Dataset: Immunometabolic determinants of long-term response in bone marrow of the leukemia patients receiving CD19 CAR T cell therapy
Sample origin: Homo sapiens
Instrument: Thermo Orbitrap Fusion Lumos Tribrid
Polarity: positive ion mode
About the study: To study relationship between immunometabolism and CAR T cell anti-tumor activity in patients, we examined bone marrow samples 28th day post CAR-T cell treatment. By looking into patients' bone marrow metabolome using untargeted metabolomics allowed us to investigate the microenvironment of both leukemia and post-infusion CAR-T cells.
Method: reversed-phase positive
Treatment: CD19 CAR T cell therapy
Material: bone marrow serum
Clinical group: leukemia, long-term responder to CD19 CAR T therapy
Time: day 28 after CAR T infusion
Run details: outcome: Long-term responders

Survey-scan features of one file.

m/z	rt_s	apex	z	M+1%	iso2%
353.157	762	1.8e6	-	-	-
383.204	762	1.7e6	-	-	-
411.199	762	1.6e6	-	-	-
1294.362	762	1.6e6	1	117	-
392.228	762	1.4e6	-	-	-
834.827	762	1.4e6	1	75	-
862.858	762	1.3e6	1	60	-
1148.324	762	1.2e6	1	102	58
397.183	762	1.2e6	-	-	-
599.465	762	1.2e6	-	-	-
839.782	762	1.1e6	1	64	-
183.102	762	1.1e6	-	-	-
395.168	762	1.1e6	-	-	-
339.141	762	1.1e6	-	-	-
1146.326	762	1.1e6	-	-	-
441.210	762	1.1e6	-	-	-
111.080	762	1.0e6	-	-	-
294.134	762	1.0e6	-	-	-
455.225	762	9.7e5	-	-	-
1075.305	762	9.7e5	-	-	-
647.459	762	9.3e5	-	-	-
799.790	762	9.2e5	1	42	-
575.465	762	9.1e5	-	-	-
1248.374	762	8.9e5	-	-	-
617.475	762	8.9e5	-	-	-
453.210	762	8.6e5	-	-	-
339.178	762	8.2e5	-	-	-
355.173	762	8.1e5	-	-	-
425.252	762	8.0e5	-	-	-
469.241	762	8.0e5	-	-	-
776.785	762	7.9e5	-	-	-
800.343	762	7.6e5	-	-	-
504.280	762	7.5e5	-	-	-
647.522	762	7.5e5	-	-	-
381.152	762	7.2e5	-	-	-
159.117	762	7.1e5	-	-	-
380.168	762	7.0e5	-	-	-
432.223	762	6.7e5	-	-	-
251.164	762	6.7e5	-	-	-
439.194	762	6.6e5	-	-	-
427.194	762	6.5e5	-	-	-
121.065	762	6.4e5	-	-	-
399.237	762	6.2e5	-	-	-
181.122	762	6.2e5	-	-	-
478.265	762	6.0e5	-	-	-
309.206	762	5.9e5	-	-	-
413.216	762	5.9e5	-	-	-
861.846	762	5.9e5	-	-	-
200.128	762	5.8e5	-	-	-
897.824	762	5.8e5	-	-	-
1299.358	762	5.7e5	-	-	-
590.354	762	5.7e5	-	-	-
413.179	762	5.3e5	-	-	-
191.107	762	5.2e5	-	-	-
415.212	762	5.2e5	-	-	-
601.480	763	1.5e6	1	53	-
133.101	763	7.1e5	-	-	-
325.126	763	7.0e5	-	-	-
299.148	763	6.3e5	-	-	-
253.143	763	5.7e5	-	-	-
920.899	763	5.5e5	-	-	-
178.288	764	3.8e6	-	-	-
139.075	764	1.7e6	-	-	-
409.184	764	9.4e5	-	-	-
591.460	764	6.9e5	-	-	-
177.127	764	5.7e5	-	-	-
197.117	764	5.7e5	-	-	-
546.328	764	5.4e5	-	-	-
125.060	764	5.4e5	-	-	-
385.221	765	7.2e5	-	-	-
603.496	765	6.2e5	-	-	-
511.251	765	6.0e5	-	-	-
323.184	765	5.9e5	-	-	-
357.189	765	5.5e5	-	-	-
163.112	765	5.3e5	-	-	-
420.223	765	5.3e5	-	-	-
306.191	766	5.5e5	-	-	-
274.165	766	1.3e6	-	-	-
193.122	766	7.5e5	-	-	-
136.022	766	5.4e5	-	-	-
297.132	767	7.5e5	-	-	-
319.194	767	7.2e5	-	-	-
860.843	767	6.5e5	-	-	-
582.545	767	5.4e5	-	-	-
423.199	768	8.1e5	-	-	-
397.220	768	7.2e5	-	-	-
399.199	768	6.9e5	-	-	-
365.194	768	8.7e5	-	-	-
341.195	768	8.0e5	-	-	-
759.759	768	6.4e5	-	-	-
351.142	768	5.9e5	-	-	-
337.126	768	5.4e5	-	-	-
467.262	769	7.3e5	-	-	-
427.167	769	5.6e5	-	-	-
907.259	770	1.7e6	-	-	-
908.258	770	1.7e6	1	55	40
351.178	770	1.1e6	-	-	-
409.220	770	9.9e5	-	-	-
295.152	770	9.8e5	-	-	-
1076.304	770	6.7e5	-	-	-
311.147	770	1.5e6	-	-	-
1072.308	770	1.3e6	-	-	-
1225.341	770	1.2e6	1	45	-
425.215	770	1.2e6	-	-	-
497.272	770	1.0e6	-	-	-
423.236	770	8.1e5	-	-	-
453.246	770	7.6e5	-	-	-
407.205	770	5.6e5	-	-	-
497.236	770	5.4e5	-	-	-
1073.308	771	1.6e6	1	106	-
439.231	771	1.3e6	-	-	-
309.131	771	1.2e6	-	-	-
341.157	771	8.6e5	-	-	-
379.173	771	7.3e5	-	-	-
481.241	771	6.8e5	-	-	-
125.071	771	6.4e5	-	-	-
525.303	771	5.7e5	-	-	-
311.185	771	5.7e5	-	-	-
465.246	771	5.7e5	-	-	-
321.131	771	5.4e5	-	-	-
409.258	771	5.3e5	-	-	-
295.116	771	1.3e6	-	-	-
293.136	771	6.7e5	-	-	-
441.246	771	6.6e5	-	-	-
385.183	771	6.5e5	-	-	-
513.267	771	6.3e5	-	-	-
228.196	771	6.3e5	-	-	-
267.121	771	5.4e5	-	-	-
367.173	772	1.6e6	-	-	-
337.162	772	1.3e6	-	-	-
279.120	772	9.4e5	-	-	-
483.257	772	8.8e5	-	-	-
329.158	772	8.3e5	-	-	-
367.210	772	7.8e5	-	-	-
353.194	772	7.3e5	-	-	-
495.257	772	7.2e5	-	-	-
451.231	772	6.9e5	-	-	-
365.157	772	6.8e5	-	-	-
808.584	772	6.5e5	-	-	-
421.220	772	6.3e5	-	-	-
309.168	772	6.1e5	-	-	-
372.202	772	5.8e5	-	-	-
327.142	772	5.8e5	-	-	-
379.210	772	5.6e5	-	-	-
381.188	773	1.9e6	-	-	-
327.179	773	7.3e5	-	-	-
307.152	773	6.8e5	-	-	-
297.170	773	6.2e5	-	-	-
393.189	773	5.8e5	-	-	-
427.231	773	6.0e5	-	-	-
248.170	775	1.3e6	-	-	-
759.222	775	6.1e5	-	-	-
321.168	775	5.2e5	-	-	-
325.163	775	1.2e6	-	-	-
173.201	775	1.0e6	-	-	-
369.189	775	1.0e6	-	-	-
437.215	775	7.5e5	-	-	-
758.222	775	6.9e5	-	-	-
806.566	775	6.6e5	-	-	-
547.358	775	5.4e5	-	-	-
130.159	776	2.6e6	-	-	-
323.147	776	1.8e6	-	-	-
798.563	776	1.5e6	1	52	-
780.552	776	1.3e6	1	45	-
782.568	776	7.7e5	-	-	-
118.123	776	7.5e5	-	-	-
152.152	776	5.3e5	-	-	-
525.374	777	1.6e6	-	-	-
357.147	777	1.3e6	-	-	-
213.113	777	8.0e5	-	-	-
827.599	777	5.5e5	-	-	-
822.562	777	5.2e5	-	-	-
202.217	777	4.0e6	1	15	-
546.354	777	1.9e6	-	-	-
226.952	777	1.8e6	-	-	-
800.579	777	1.7e6	1	42	-
186.222	777	1.6e6	-	-	-
222.149	777	1.6e6	-	-	-
128.143	777	9.8e5	-	-	-
158.964	777	9.8e5	-	-	-
178.123	777	8.8e5	-	-	-
824.579	777	8.6e5	1	52	-
238.144	777	7.8e5	-	-	-
760.576	777	7.1e5	-	-	-
162.907	777	5.9e5	-	-	-
262.180	777	5.8e5	-	-	-
356.168	777	5.5e5	-	-	-
138.091	778	3.9e6	-	-	-
250.144	778	2.9e6	-	-	-
180.102	778	2.7e6	-	-	-
145.170	778	2.4e6	-	-	-
234.149	778	2.2e6	-	-	-
784.585	778	1.9e6	1	51	-
774.564	778	1.9e6	-	-	-
220.133	778	1.8e6	-	-	-
496.340	778	1.8e6	-	-	-
308.186	778	1.2e6	-	-	-
764.523	778	1.1e6	1	54	-
274.274	778	1.1e6	-	-	-
152.107	778	9.3e5	-	-	-
